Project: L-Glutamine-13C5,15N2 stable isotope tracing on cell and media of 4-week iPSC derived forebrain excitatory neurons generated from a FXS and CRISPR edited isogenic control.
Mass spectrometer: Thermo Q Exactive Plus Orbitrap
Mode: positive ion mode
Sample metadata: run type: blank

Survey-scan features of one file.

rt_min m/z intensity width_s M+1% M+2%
5.45 70.066 3.5e5 41 - -
5.47 312.195 8.5e5 21 - -
5.50 81.976 3.7e5 8 - -
5.52 74.060 7.0e5 20 - -
5.52 105.933 6.6e5 14 - -
5.54 256.132 9.4e5 18 - -
5.57 97.042 3.6e5 23 - -
5.59 237.091 8.7e5 8 - -
5.59 81.976 8.0e5 11 - -
5.59 79.589 5.4e5 11 - -
5.61 97.076 8.6e5 18 - -
5.64 132.107 6.8e5 14 - -
5.64 192.056 5.4e5 15 - -
5.66 195.080 5.2e5 20 - -
5.71 297.159 7.4e5 20 - -
5.71 756.335 4.9e5 10 - -
5.75 102.055 9.7e5 13 - -
5.75 294.100 5.5e5 10 - -
5.78 139.123 8.8e5 17 - -
5.78 87.027 6.5e5 10 - -
5.78 301.150 6.5e5 11 - -
5.78 74.061 5.8e5 14 - -
5.78 132.081 5.2e5 13 - -
5.80 975.383 8.4e5 13 42 -
5.80 118.065 6.7e5 13 - -
5.80 144.081 6.2e5 11 - -
5.80 151.058 3.8e5 11 - -
5.80 241.085 2.9e5 7 - -
5.80 70.066 2.7e5 8 - -
5.80 312.121 1.9e5 10 - -
5.82 164.092 3.6e5 11 - -
5.82 187.126 3.2e5 127 - -
5.82 196.097 2.9e5 11 - -
5.82 284.113 2.9e5 10 - -
5.82 136.022 2.7e5 98 - -
5.82 491.227 2.1e5 9 - -
5.82 79.022 1.7e5 37 - -
5.82 109.064 1.4e5 6 - -
5.85 100.112 8.8e5 13 - -
5.85 159.092 6.8e5 13 - -
